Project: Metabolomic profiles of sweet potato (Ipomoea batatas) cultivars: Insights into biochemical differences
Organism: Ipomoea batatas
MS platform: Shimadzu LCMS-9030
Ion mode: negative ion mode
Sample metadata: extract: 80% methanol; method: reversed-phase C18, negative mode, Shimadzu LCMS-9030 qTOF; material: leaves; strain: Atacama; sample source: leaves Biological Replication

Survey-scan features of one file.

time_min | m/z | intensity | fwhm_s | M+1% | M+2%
3.72 | 823.1871 | 1.1e3 | 1 | - | -
3.72 | 655.1521 | 1.1e3 | 4 | - | -
3.72 | 963.2400 | 2.1e3 | 4 | 54 | -
3.72 | 407.1098 | 1.4e3 | 7 | - | -
3.72 | 281.1391 | 1.4e3 | 4 | - | -
3.72 | 877.2238 | 1.2e3 | 3 | - | -
3.72 | 708.1339 | 1.1e3 | 5 | - | -
3.73 | 723.1165 | 4.0e3 | 4 | - | -
3.73 | 895.2049 | 2.5e3 | 5 | 58 | -
3.73 | 961.2235 | 2.3e3 | 4 | - | -
3.73 | 469.1382 | 2.3e3 | 4 | - | -
3.73 | 626.0006 | 1.8e3 | 2 | - | -
3.73 | 629.1537 | 1.7e3 | 6 | - | -
3.73 | 626.2908 | 1.6e3 | 3 | - | -
3.73 | 553.2071 | 1.3e3 | 4 | - | -
3.73 | 307.0841 | 1.3e3 | 2 | - | -
3.73 | 495.2461 | 1.3e3 | 4 | - | -
3.73 | 932.2234 | 1.2e3 | 4 | - | -
3.73 | 737.1378 | 1.2e3 | 8 | - | -
3.73 | 803.1958 | 1.1e3 | 2 | - | -
3.73 | 383.0080 | 1.1e3 | 5 | - | -
3.73 | 709.1432 | 4.2e3 | 6 | 46 | -
3.73 | 467.1599 | 3.8e3 | 11 | - | -
3.73 | 421.1370 | 2.5e3 | 4 | 27 | -
3.73 | 991.2042 | 2.4e3 | 4 | - | -
3.73 | 575.0181 | 2.3e3 | 4 | 27 | -
3.73 | 593.1520 | 2.0e3 | 5 | 50 | -
3.73 | 387.1283 | 2.0e3 | 2 | - | -
3.73 | 587.1059 | 1.8e3 | 5 | 41 | -
3.73 | 626.9025 | 1.6e3 | 2 | - | -
3.73 | 547.6310 | 1.6e3 | 4 | - | -
3.73 | 543.0801 | 1.5e3 | 5 | 45 | -
3.73 | 842.1882 | 1.5e3 | 1 | 73 | -
3.73 | 427.1251 | 1.4e3 | 5 | - | -
3.73 | 423.1558 | 1.3e3 | 1 | - | -
3.73 | 891.2001 | 1.3e3 | 3 | - | -
3.73 | 751.1619 | 1.2e3 | 6 | - | -
3.73 | 652.1867 | 1.1e3 | 5 | - | -
3.73 | 720.1613 | 1.1e3 | 4 | - | -
3.73 | 757.2010 | 1.1e3 | 4 | - | -
3.73 | 491.1204 | 2.6e3 | 4 | 32 | -
3.73 | 707.1262 | 2.2e3 | 5 | - | -
3.73 | 875.2355 | 1.8e3 | 4 | - | -
3.73 | 495.1084 | 1.5e3 | 3 | - | -
3.73 | 866.1905 | 1.4e3 | 4 | - | -
3.73 | 739.1542 | 1.2e3 | 3 | - | -
3.74 | 526.1230 | 4.2e3 | 4 | 58 | -
3.74 | 365.0913 | 2.4e3 | 4 | - | -
3.74 | 596.1359 | 2.4e3 | 4 | - | -
3.74 | 564.1427 | 1.9e3 | 7 | - | -
3.74 | 542.1358 | 1.6e3 | 3 | 61 | -
3.74 | 962.2241 | 1.5e3 | 4 | - | -
3.74 | 563.1785 | 1.4e3 | 4 | - | -
3.74 | 522.1091 | 1.4e3 | 3 | - | -
3.74 | 637.1739 | 1.3e3 | 3 | - | -
3.74 | 863.1641 | 1.3e3 | 2 | - | -
3.74 | 421.1658 | 2.6e3 | 4 | - | -
3.74 | 659.1277 | 2.5e3 | 4 | 40 | -
3.74 | 509.0901 | 1.8e3 | 5 | - | -
3.74 | 533.2258 | 1.5e3 | 4 | - | -
3.74 | 982.2554 | 1.3e3 | 5 | - | -
3.74 | 671.1819 | 1.1e3 | 3 | - | -
3.75 | 514.1127 | 3.9e3 | 4 | - | -
3.75 | 635.1628 | 3.7e3 | 3 | - | -
3.75 | 663.1212 | 3.1e3 | 4 | - | -
3.75 | 723.1579 | 2.9e3 | 7 | 52 | -
3.75 | 613.1234 | 2.8e3 | 2 | - | -
3.75 | 883.1970 | 2.5e3 | 8 | 52 | -
3.75 | 433.2052 | 2.4e3 | 4 | - | -
3.75 | 488.0974 | 2.2e3 | 8 | 46 | -
3.75 | 927.2229 | 2.2e3 | 8 | - | -
3.75 | 865.1898 | 2.1e3 | 7 | - | -
3.75 | 837.2297 | 1.8e3 | 3 | - | -
3.75 | 697.1671 | 1.6e3 | 11 | - | -
3.75 | 689.1384 | 1.6e3 | 3 | - | -
3.75 | 975.2447 | 1.6e3 | 7 | 57 | -
3.75 | 931.2543 | 1.3e3 | 3 | - | -
3.75 | 675.1395 | 1.3e3 | 3 | - | -
3.75 | 559.1140 | 1.1e3 | 6 | - | -
3.75 | 653.1779 | 1.1e3 | 2 | - | -
3.75 | 545.1317 | 3.7e3 | 3 | 51 | -
3.75 | 665.1721 | 3.3e3 | 3 | 41 | -
3.75 | 667.1536 | 2.5e3 | 5 | 55 | -
3.75 | 605.1526 | 2.4e3 | 3 | 40 | -
3.75 | 529.1036 | 2.3e3 | 10 | - | -
3.75 | 441.1410 | 2.1e3 | 3 | - | -
3.75 | 530.1238 | 1.8e3 | 3 | - | -
3.75 | 433.5988 | 1.2e3 | 4 | - | -
3.75 | 592.1261 | 1.2e3 | 4 | - | -
3.75 | 453.1023 | 1.2e3 | 3 | - | -
3.75 | 643.1203 | 1.1e3 | 2 | - | -
3.75 | 756.1894 | 1.1e3 | 8 | - | -
3.75 | 457.1370 | 1.1e3 | 3 | - | -
3.75 | 305.1070 | 3.1e3 | 3 | - | -
3.75 | 787.1754 | 2.3e3 | 3 | 55 | -
3.75 | 498.1197 | 2.1e3 | 3 | - | -
3.75 | 521.0965 | 1.8e3 | 4 | - | -
3.75 | 713.1574 | 1.6e3 | 6 | - | -
3.75 | 349.1876 | 1.6e3 | 3 | - | -
3.75 | 488.1289 | 1.4e3 | 3 | - | -
3.75 | 757.1648 | 1.3e3 | 3 | - | -
3.75 | 524.1235 | 1.2e3 | 3 | - | -
3.75 | 583.1125 | 1.2e3 | 3 | - | -
3.76 | 562.1313 | 3.6e3 | 4 | - | -
3.76 | 678.1770 | 3.5e3 | 5 | 50 | 22
3.76 | 663.1765 | 3.0e3 | 2 | 44 | -
3.76 | 385.1644 | 2.7e3 | 2 | - | -
3.76 | 393.0387 | 1.7e3 | 3 | - | -
3.76 | 403.0676 | 1.6e3 | 3 | - | -
3.76 | 636.1663 | 1.4e3 | 3 | - | -
3.76 | 601.1273 | 1.4e3 | 1 | - | -
3.76 | 690.1477 | 1.3e3 | 3 | - | -
3.76 | 928.2265 | 1.3e3 | 6 | - | -
3.76 | 801.1886 | 1.3e3 | 8 | - | -
3.76 | 549.1265 | 1.2e3 | 3 | - | -
3.76 | 855.2022 | 1.2e3 | 4 | - | -
3.76 | 457.1347 | 1.1e3 | 5 | - | -
3.76 | 838.2283 | 1.1e3 | 2 | - | -
3.76 | 881.1814 | 2.7e3 | 4 | 50 | -
3.76 | 707.1714 | 2.6e3 | 3 | - | -
3.76 | 514.6155 | 1.9e3 | 4 | - | -
3.76 | 755.1882 | 1.8e3 | 4 | - | -
3.76 | 721.1482 | 1.7e3 | 4 | - | -
3.76 | 473.1110 | 1.6e3 | 2 | - | -
3.76 | 543.1217 | 1.3e3 | 2 | - | -
3.76 | 655.1335 | 1.3e3 | 11 | - | -
3.76 | 811.2132 | 1.3e3 | 3 | - | -
3.76 | 740.1642 | 1.2e3 | 2 | - | -
3.76 | 767.2028 | 1.1e3 | 4 | - | -
3.76 | 803.1826 | 1.1e3 | 2 | - | -
3.76 | 633.0556 | 1.1e3 | 3 | - | -
3.77 | 741.2049 | 3.9e3 | 2 | 49 | -
3.77 | 573.0565 | 1.7e3 | 6 | 32 | -
3.77 | 743.1812 | 1.2e3 | 7 | - | -
3.77 | 639.1446 | 1.2e3 | 2 | - | -
3.77 | 971.2369 | 1.1e3 | 2 | - | -
3.77 | 427.1828 | 4.3e3 | 2 | 21 | -
3.77 | 609.1467 | 3.5e3 | 3 | - | -
3.77 | 411.1334 | 2.9e3 | 8 | - | -
3.77 | 857.2160 | 2.2e3 | 3 | - | -
3.77 | 741.1754 | 1.5e3 | 2 | - | -
3.77 | 985.2106 | 1.4e3 | 3 | - | -
3.77 | 571.0777 | 1.1e3 | 3 | - | -
3.77 | 763.2103 | 4.2e3 | 3 | 41 | -
3.77 | 813.1941 | 3.0e3 | 2 | 61 | -
3.77 | 357.1193 | 1.3e3 | 4 | - | -
3.77 | 799.2117 | 1.1e3 | 2 | - | -
3.77 | 766.2005 | 1.1e3 | 3 | - | -
3.78 | 873.1915 | 3.9e3 | 3 | - | -
3.78 | 819.2196 | 2.6e3 | 6 | - | -
3.78 | 517.2343 | 1.7e3 | 15 | - | -
3.78 | 927.2610 | 3.1e3 | 4 | 58 | 27
3.78 | 533.0995 | 2.1e3 | 2 | - | -
3.78 | 517.5949 | 2.0e3 | 10 | - | -
3.78 | 738.1691 | 1.9e3 | 5 | - | -
3.78 | 335.0777 | 1.6e3 | 5 | - | -
3.78 | 884.2377 | 1.4e3 | 3 | - | -
3.78 | 481.0933 | 1.4e3 | 5 | 54 | -
3.78 | 516.9298 | 1.2e3 | 10 | - | -
3.79 | 515.8853 | 3.7e3 | 8 | - | -
3.79 | 983.2879 | 2.4e3 | 6 | - | -
3.79 | 517.2038 | 2.3e3 | 9 | 93 | -
3.79 | 517.5585 | 2.2e3 | 5 | - | -
3.79 | 821.1077 | 2.1e3 | 3 | 45 | -
3.79 | 739.1727 | 2.0e3 | 5 | - | -
3.79 | 512.8078 | 1.8e3 | 2 | - | -
3.79 | 517.7592 | 1.7e3 | 10 | - | -
3.79 | 874.1955 | 1.5e3 | 3 | 57 | -
3.79 | 799.1962 | 1.1e3 | 3 | - | -
3.79 | 512.7017 | 1.1e3 | 2 | - | -
3.79 | 512.9723 | 1.1e3 | 2 | - | -
3.79 | 516.6638 | 4.0e3 | 8 | - | -
3.79 | 516.5873 | 3.3e3 | 9 | - | -
3.79 | 511.8499 | 1.4e3 | 1 | - | -
3.79 | 354.0246 | 1.3e3 | 1 | - | -
3.79 | 517.8090 | 1.2e3 | 10 | - | -
3.80 | 515.5150 | 3.5e3 | 8 | - | -
3.80 | 516.3952 | 2.8e3 | 7 | - | -
3.80 | 615.0974 | 2.3e3 | 8 | - | -
3.80 | 516.2610 | 2.2e3 | 7 | - | -
3.80 | 387.1093 | 1.9e3 | 5 | - | -
3.80 | 511.2379 | 1.3e3 | 4 | - | -
3.80 | 512.1346 | 1.1e3 | 1 | - | -
3.80 | 512.8880 | 1.1e3 | 3 | - | -
3.80 | 516.7176 | 4.3e3 | 7 | - | -
3.80 | 515.7838 | 4.0e3 | 7 | - | -
3.80 | 519.1282 | 3.1e3 | 10 | 30 | -
3.80 | 516.8409 | 2.9e3 | 4 | - | -
3.80 | 883.2292 | 2.3e3 | 5 | - | -
3.80 | 516.5292 | 2.2e3 | 10 | - | -
3.80 | 517.5152 | 1.7e3 | 7 | - | -
3.80 | 518.6469 | 1.4e3 | 6 | - | -
3.80 | 518.5754 | 1.3e3 | 2 | - | -
3.80 | 781.1404 | 1.1e3 | 4 | 109 | -
3.80 | 518.6755 | 1.1e3 | 9 | 51 | -
3.80 | 516.4734 | 3.0e3 | 9 | 89 | -
3.80 | 514.9101 | 1.7e3 | 2 | - | -
3.80 | 518.6116 | 1.5e3 | 4 | - | -
3.80 | 516.4453 | 1.3e3 | 4 | - | -
3.80 | 565.2516 | 1.2e3 | 7 | - | -
